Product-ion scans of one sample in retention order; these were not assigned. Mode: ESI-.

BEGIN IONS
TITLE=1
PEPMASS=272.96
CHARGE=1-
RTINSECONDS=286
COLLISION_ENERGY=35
229.83 6
228.80 23
159.86 14
158.85 100
END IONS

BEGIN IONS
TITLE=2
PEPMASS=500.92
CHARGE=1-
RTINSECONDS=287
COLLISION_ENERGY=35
387.75 39
386.77 100
384.93 5
273.99 10
272.90 40
END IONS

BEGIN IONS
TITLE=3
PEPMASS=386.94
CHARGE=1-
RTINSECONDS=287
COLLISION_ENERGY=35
273.92 25
272.87 100
END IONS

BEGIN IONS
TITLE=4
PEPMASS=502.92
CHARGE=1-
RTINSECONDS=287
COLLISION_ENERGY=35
389.78 14
388.75 52
387.78 51
386.78 100
274.96 13
273.93 16
272.86 50
END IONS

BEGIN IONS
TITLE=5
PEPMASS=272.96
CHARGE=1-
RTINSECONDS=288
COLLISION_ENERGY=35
229.89 7
228.88 23
159.92 15
158.91 100
END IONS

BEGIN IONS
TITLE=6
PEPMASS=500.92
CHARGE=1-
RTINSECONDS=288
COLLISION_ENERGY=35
387.85 34
386.78 100
273.88 9
272.84 41
END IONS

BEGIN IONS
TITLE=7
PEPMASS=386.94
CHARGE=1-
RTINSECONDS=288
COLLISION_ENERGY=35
273.90 25
272.91 100
END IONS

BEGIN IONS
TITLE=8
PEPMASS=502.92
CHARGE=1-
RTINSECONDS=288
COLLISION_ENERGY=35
389.83 13
388.76 49
387.77 45
386.78 100
274.89 15
273.87 15
272.83 49
END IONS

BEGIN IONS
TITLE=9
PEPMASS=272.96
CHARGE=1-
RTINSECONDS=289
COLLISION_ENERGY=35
229.85 6
228.78 26
159.86 15
158.87 100
114.92 5
END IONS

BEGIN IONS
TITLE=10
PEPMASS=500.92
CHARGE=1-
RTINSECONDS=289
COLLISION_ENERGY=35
387.78 38
386.74 100
273.97 12
272.85 47
END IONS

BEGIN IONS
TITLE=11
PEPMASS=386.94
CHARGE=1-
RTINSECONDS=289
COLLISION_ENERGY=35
273.90 25
272.88 100
END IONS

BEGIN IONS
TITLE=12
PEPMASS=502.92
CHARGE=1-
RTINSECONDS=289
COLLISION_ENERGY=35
389.87 11
388.82 47
387.80 51
386.81 100
274.99 12
273.84 16
272.84 48
END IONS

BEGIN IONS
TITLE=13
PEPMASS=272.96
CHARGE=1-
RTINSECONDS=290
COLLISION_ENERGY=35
229.96 7
228.80 25
159.88 15
158.85 100
114.94 5
END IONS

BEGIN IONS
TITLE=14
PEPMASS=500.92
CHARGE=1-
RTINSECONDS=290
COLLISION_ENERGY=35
387.84 36
386.76 100
273.85 10
272.84 43
END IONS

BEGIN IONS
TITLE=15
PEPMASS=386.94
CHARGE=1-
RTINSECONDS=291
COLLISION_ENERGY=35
273.82 26
272.85 100
END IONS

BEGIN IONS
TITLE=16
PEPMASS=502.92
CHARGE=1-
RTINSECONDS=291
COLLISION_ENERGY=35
389.85 12
388.76 45
387.72 46
386.73 100
274.95 13
273.85 16
272.86 49
END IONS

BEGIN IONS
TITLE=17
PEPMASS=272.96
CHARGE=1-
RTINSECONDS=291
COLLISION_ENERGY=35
229.81 6
228.85 22
159.88 14
158.87 100
114.97 6
END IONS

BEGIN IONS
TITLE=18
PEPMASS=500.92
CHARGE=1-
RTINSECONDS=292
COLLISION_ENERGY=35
387.75 38
386.79 100
274.02 10
272.90 44
END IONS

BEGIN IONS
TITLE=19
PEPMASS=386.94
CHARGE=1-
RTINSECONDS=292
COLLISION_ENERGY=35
273.86 25
272.82 100
END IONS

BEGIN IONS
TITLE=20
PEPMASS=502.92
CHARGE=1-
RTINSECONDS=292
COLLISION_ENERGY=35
389.86 13
388.78 56
387.81 47
386.82 100
274.94 12
273.95 16
272.89 50
END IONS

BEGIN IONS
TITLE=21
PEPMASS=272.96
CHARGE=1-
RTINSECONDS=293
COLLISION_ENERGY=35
229.92 7
228.88 22
159.91 14
158.88 100
END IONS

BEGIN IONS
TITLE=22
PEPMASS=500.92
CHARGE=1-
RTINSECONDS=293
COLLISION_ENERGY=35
387.80 36
386.75 100
273.86 10
272.82 41
END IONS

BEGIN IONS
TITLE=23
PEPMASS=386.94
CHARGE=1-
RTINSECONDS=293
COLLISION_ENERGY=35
273.87 26
272.82 100
END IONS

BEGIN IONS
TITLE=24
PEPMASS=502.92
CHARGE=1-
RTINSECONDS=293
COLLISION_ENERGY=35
389.89 12
388.85 45
387.85 47
386.81 100
274.94 11
273.92 16
272.86 50
END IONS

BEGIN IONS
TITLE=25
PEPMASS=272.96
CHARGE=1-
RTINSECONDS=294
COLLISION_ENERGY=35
229.91 6
228.78 22
159.86 13
158.89 100
114.93 5
END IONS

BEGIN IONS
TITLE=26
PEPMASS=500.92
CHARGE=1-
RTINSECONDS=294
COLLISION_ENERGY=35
387.76 41
386.78 100
386.11 9
384.81 8
273.93 10
272.84 49
END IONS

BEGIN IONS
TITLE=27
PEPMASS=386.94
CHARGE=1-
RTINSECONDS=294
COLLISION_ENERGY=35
274.00 23
272.90 100
END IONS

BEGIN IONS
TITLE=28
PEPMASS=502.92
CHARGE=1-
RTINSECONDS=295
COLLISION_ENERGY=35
389.89 12
388.83 39
387.82 45
386.80 100
275.03 12
273.91 15
272.84 44
END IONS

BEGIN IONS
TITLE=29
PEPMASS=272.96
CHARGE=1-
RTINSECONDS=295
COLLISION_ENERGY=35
229.93 6
228.79 27
159.96 14
158.86 100
114.96 4
END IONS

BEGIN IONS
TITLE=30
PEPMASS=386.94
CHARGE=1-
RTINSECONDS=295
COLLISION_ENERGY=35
273.86 24
272.83 100
END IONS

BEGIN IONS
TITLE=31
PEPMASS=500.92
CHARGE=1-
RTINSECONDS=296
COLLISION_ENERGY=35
387.78 38
386.84 100
386.21 12
384.89 11
273.85 11
272.86 45
END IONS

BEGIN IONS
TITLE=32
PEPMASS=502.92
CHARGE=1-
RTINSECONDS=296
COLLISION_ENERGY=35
389.91 12
388.81 46
387.85 45
386.79 100
275.02 10
273.95 15
272.85 44
END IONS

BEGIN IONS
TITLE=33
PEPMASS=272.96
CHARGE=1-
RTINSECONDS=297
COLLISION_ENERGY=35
229.88 7
228.89 23
159.98 13
158.91 100
114.88 5
END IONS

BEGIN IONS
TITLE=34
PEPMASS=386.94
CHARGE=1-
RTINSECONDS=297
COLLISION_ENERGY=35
273.85 27
272.86 100
END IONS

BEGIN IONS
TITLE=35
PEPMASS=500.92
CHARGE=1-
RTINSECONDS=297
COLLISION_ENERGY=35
454.90 5
387.87 41
386.83 100
386.11 15
384.88 14
273.85 10
272.85 42
END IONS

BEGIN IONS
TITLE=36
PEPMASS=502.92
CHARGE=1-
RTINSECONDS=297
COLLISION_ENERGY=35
389.84 14
388.78 48
387.77 47
386.77 100
274.89 12
273.92 14
272.90 47
END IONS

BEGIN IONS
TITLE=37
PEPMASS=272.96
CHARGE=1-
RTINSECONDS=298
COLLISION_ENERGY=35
229.88 6
228.81 25
159.88 12
158.88 100
114.89 5
END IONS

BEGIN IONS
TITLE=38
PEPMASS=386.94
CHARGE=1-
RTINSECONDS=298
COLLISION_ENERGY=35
273.87 28
272.93 100
272.25 6
270.99 6
END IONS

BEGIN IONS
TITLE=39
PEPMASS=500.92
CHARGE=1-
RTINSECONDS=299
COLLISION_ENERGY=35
481.82 5
480.77 7
454.94 8
452.81 4
387.81 36
386.68 100
384.84 17
273.98 6
272.89 40
END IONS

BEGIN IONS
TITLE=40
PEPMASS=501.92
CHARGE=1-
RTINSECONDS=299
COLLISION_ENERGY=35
482.78 6
455.84 6
454.93 9
388.78 35
387.78 39
386.79 100
386.03 12
384.86 4
274.92 8
273.89 9
272.91 44
END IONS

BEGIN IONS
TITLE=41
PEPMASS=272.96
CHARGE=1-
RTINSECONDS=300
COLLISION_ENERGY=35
229.88 7
228.83 25
159.94 15
158.85 100
114.86 6
END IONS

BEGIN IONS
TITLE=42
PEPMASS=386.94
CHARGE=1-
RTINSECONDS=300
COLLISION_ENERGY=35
340.90 9
273.90 29
272.83 100
272.16 8
270.88 6
END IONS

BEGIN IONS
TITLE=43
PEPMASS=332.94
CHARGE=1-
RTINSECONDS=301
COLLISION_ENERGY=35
286.96 5
275.95 20
274.87 100
218.96 5
END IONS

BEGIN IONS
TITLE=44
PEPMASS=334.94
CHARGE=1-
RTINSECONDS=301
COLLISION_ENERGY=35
290.89 5
277.85 20
276.88 100
275.93 29
END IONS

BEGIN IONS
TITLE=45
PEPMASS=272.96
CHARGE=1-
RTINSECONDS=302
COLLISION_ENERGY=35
229.91 7
228.88 25
228.14 4
159.92 14
158.95 100
END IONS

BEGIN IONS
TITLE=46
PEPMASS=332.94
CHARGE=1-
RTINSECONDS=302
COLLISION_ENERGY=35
286.87 5
275.89 18
274.88 100
END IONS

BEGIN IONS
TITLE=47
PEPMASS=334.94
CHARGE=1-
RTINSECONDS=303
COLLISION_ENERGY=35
290.77 5
277.90 18
276.86 100
275.88 28
END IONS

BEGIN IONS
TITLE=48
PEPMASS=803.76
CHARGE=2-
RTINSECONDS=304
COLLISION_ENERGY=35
784.66 22
780.23 97
772.18 25
757.98 70
757.03 96
756.01 100
736.85 52
735.98 47
734.91 30
729.91 54
656.75 32
588.51 25
587.15 21
520.97 26
END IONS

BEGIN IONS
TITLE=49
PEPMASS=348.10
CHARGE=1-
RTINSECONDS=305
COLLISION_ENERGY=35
304.99 6
303.98 100
301.05 5
290.86 29
278.87 5
208.10 4
206.98 100
END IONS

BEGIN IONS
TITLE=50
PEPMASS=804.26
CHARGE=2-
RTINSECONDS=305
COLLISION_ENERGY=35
785.94 10
781.01 13
780.38 100
779.63 12
758.27 34
757.30 77
756.16 12
737.07 20
735.95 16
734.73 10
729.91 79
706.98 26
656.15 7
589.28 16
END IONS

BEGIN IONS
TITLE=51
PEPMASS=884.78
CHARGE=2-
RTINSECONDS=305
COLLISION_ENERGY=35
861.40 60
859.69 100
838.93 26
837.98 69
836.92 37
816.90 25
816.10 25
814.63 14
810.54 58
809.38 25
800.74 15
790.88 18
738.06 16
737.08 32
END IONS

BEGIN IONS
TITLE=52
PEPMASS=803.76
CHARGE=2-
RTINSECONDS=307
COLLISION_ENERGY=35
783.90 32
779.70 30
757.93 68
756.99 100
756.17 94
755.56 45
736.20 73
729.81 70
729.11 26
711.99 31
657.91 24
656.95 43
655.90 56
526.89 43
END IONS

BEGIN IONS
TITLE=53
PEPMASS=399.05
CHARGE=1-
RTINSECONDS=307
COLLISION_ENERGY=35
306.90 18
245.03 36
226.93 10
170.92 100
153.04 6
END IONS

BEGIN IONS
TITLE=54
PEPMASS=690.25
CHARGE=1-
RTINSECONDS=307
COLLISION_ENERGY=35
644.07 100
642.96 5
END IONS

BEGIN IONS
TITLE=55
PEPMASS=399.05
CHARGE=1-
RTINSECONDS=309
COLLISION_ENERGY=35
339.99 5
325.06 5
306.94 21
244.94 36
227.06 10
171.97 4
170.94 100
152.95 5
END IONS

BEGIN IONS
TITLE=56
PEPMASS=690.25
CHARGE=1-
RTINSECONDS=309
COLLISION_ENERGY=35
644.09 100
642.95 6
END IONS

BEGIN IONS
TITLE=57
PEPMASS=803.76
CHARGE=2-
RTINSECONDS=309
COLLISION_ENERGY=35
779.83 44
778.81 20
770.46 18
757.80 100
756.92 81
755.99 65
734.94 19
734.10 20
729.85 36
728.55 25
719.76 27
706.93 30
657.07 26
656.31 52
END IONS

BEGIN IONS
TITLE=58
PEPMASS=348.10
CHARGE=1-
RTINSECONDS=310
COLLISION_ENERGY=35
305.07 7
304.02 100
301.02 4
290.86 21
206.99 92
172.96 4
END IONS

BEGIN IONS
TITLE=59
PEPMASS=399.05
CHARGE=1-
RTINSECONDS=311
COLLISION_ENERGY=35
307.03 20
244.97 37
227.03 9
170.95 100
152.94 8
END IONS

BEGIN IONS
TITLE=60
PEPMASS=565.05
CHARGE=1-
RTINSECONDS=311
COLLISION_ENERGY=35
324.10 10
322.99 100
END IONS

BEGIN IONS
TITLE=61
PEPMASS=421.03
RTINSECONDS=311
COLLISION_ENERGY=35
373.89 4
329.97 5
328.96 61
246.02 8
245.04 100
152.92 12
END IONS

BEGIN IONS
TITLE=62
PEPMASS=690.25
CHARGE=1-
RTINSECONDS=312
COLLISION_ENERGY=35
644.06 100
642.84 19
604.86 6
515.98 15
END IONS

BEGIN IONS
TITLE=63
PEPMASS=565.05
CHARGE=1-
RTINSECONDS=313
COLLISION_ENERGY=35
323.97 10
322.92 100
END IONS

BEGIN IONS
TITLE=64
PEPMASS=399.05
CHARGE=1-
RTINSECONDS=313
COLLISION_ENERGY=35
306.92 17
301.05 5
244.99 37
226.93 10
170.92 100
153.04 6
END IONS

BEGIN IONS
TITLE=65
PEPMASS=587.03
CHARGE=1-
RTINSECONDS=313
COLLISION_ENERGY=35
569.01 26
543.99 23
539.82 8
538.95 8
502.62 6
466.88 43
425.98 8
424.94 68
406.94 9
342.94 15
324.02 13
322.98 100
313.00 6
241.09 7
END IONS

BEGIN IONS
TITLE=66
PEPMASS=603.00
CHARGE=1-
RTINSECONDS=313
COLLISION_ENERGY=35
584.87 24
560.86 10
559.85 54
556.92 6
483.93 4
482.89 34
469.89 8
440.85 31
377.00 5
358.89 6
328.91 6
324.00 12
323.01 100
240.92 5
END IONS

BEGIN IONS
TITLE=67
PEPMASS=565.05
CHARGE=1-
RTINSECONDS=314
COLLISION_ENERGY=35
324.01 9
322.98 100
END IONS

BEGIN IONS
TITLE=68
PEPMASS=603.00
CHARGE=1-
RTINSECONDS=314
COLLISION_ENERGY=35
584.88 22
560.98 7
559.87 54
518.41 6
482.86 29
469.90 6
440.86 29
376.85 5
329.04 4
324.11 6
322.99 100
241.08 5
END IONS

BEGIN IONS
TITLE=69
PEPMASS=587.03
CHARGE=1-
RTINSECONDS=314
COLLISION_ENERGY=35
568.90 27
543.95 18
502.46 6
501.49 5
500.41 5
466.92 28
426.06 6
424.99 53
406.96 6
342.94 11
324.13 9
322.94 100
313.02 5
240.94 6
END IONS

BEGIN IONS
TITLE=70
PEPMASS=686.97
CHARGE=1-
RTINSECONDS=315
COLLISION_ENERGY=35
640.84 100
600.39 5
END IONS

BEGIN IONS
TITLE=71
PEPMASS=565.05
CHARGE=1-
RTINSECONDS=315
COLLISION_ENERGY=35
323.96 10
323.00 100
END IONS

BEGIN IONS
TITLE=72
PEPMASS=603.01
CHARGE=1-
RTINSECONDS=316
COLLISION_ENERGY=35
585.86 4
584.90 24
561.00 9
559.89 53
518.52 8
482.81 29
469.85 9
440.80 33
376.94 6
358.99 5
324.09 9
322.99 100
END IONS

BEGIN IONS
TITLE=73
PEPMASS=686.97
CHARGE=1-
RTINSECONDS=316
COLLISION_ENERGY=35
640.79 100
602.45 5
600.28 5
END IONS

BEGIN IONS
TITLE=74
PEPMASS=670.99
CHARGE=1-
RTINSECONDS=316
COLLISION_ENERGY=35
624.82 100
END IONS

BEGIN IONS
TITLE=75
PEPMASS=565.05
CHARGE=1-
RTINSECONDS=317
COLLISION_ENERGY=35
323.98 8
322.93 100
END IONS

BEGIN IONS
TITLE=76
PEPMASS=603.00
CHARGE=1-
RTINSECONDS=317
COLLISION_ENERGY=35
586.02 4
584.84 23
561.05 8
559.83 53
518.67 9
482.89 28
469.83 9
466.65 7
440.91 29
376.86 4
324.13 9
322.97 100
241.02 5
END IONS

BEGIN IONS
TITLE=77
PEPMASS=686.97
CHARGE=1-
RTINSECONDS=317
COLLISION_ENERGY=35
640.84 100
602.49 17
601.69 5
564.98 12
548.86 7
END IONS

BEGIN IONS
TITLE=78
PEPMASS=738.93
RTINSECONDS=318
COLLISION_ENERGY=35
691.70 4
654.48 9
652.49 5
603.94 18
602.86 100
323.01 13
END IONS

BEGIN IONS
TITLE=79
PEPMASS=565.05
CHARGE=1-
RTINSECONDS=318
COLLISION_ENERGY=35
324.10 9
323.00 100
END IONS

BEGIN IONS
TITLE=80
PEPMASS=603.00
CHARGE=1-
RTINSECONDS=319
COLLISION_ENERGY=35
586.00 5
584.82 20
561.01 9
559.99 49
518.50 15
482.99 26
469.91 6
468.73 17
466.63 51
446.66 5
440.80 27
376.92 5
324.10 8
322.99 100
END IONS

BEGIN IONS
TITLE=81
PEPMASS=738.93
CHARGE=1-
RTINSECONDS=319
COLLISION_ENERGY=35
654.39 19
653.59 5
652.37 12
604.68 6
603.89 15
602.84 100
323.06 9
END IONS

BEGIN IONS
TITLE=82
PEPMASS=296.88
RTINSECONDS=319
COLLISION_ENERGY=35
212.68 42
128.77 100
END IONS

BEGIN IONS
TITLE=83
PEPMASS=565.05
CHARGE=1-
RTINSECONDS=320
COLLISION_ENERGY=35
482.60 9
480.57 7
323.99 9
323.00 100
END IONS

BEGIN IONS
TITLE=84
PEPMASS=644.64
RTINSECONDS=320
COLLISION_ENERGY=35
560.38 100
558.36 14
556.35 5
333.05 8
END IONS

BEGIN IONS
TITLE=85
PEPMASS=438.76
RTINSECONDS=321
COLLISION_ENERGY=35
419.94 8
392.79 8
355.76 18
354.65 100
352.86 7
344.97 18
302.09 23
284.12 9
245.10 19
END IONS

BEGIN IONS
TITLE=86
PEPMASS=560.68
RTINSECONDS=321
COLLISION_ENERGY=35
476.52 100
474.44 18
472.59 5
END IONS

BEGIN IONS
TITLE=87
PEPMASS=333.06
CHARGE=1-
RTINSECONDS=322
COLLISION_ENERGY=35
241.91 5
240.91 72
152.93 100
END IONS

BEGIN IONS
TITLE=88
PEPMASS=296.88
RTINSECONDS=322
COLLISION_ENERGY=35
212.71 38
128.84 100
END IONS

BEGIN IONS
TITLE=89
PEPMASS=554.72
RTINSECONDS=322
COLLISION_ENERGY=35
470.48 100
END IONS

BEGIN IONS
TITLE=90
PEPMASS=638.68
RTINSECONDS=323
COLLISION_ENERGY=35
554.34 100
552.44 11
470.43 12
END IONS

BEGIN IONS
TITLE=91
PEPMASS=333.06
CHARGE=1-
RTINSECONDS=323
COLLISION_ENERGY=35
241.96 5
240.94 81
152.90 100
END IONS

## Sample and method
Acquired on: Thermo Scientific LTQ FT
Accession: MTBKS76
